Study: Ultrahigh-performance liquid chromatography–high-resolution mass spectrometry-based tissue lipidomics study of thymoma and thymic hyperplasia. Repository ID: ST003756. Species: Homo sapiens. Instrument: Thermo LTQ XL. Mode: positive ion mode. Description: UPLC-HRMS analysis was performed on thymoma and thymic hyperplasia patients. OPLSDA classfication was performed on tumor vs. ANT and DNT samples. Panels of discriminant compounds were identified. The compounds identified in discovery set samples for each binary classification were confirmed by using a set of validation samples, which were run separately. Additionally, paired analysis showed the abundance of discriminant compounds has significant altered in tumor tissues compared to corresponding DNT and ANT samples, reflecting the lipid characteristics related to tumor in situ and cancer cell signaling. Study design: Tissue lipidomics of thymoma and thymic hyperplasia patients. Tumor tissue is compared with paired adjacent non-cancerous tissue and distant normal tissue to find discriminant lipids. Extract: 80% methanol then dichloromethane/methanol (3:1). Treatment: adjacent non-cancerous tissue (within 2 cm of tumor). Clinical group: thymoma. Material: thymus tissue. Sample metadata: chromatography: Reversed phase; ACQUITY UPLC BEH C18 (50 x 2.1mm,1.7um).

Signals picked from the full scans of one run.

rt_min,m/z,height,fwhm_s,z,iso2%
11.03,129.102,4.0e3,22,-,-
11.05,772.572,3.4e3,16,-,-
11.07,838.629,3.6e4,16,1,-
11.09,142.086,3.4e3,11,-,-
11.11,702.539,3.7e3,16,-,-
11.13,550.554,2.1e4,15,1,-
11.13,595.611,8.4e3,14,-,-
11.13,186.148,6.9e3,17,-,-
11.13,840.634,4.4e3,18,-,-
11.14,111.091,2.0e4,282,-,-
11.14,798.633,6.0e3,14,-,-
11.14,732.551,6.0e3,13,-,-
11.20,117.138,7.3e4,4,-,-
11.20,149.128,3.4e3,8,-,-
11.22,774.624,8.3e3,19,-,-
11.23,196.831,6.8e3,24,-,-
11.23,158.081,6.6e3,26,-,-
11.23,231.116,4.0e3,14,-,-
11.25,198.720,4.0e3,11,-,-
11.31,631.467,1.0e4,17,1,-
11.33,760.583,4.1e4,16,1,5
11.33,738.601,5.4e3,17,1,-
11.34,478.291,7.3e3,15,1,-
11.34,198.715,5.0e3,19,-,-
11.36,615.494,3.2e4,15,1,-
11.36,115.086,4.0e3,34,-,-
11.41,688.605,5.6e3,22,-,-
11.43,764.616,4.5e3,13,1,-
11.43,601.509,3.9e3,15,-,-
11.45,636.526,4.2e3,4,-,-
11.45,198.709,3.5e3,16,-,-
11.49,657.483,1.5e4,17,1,9
11.50,641.509,4.1e4,15,1,9
11.50,692.616,4.6e3,18,1,-
11.50,660.575,4.4e3,19,1,-
11.50,689.490,4.0e3,13,1,-
11.50,824.649,3.4e3,18,1,-
11.52,636.539,6.8e3,12,1,-
11.52,816.667,3.7e3,22,-,-
11.56,754.571,8.4e3,14,-,-
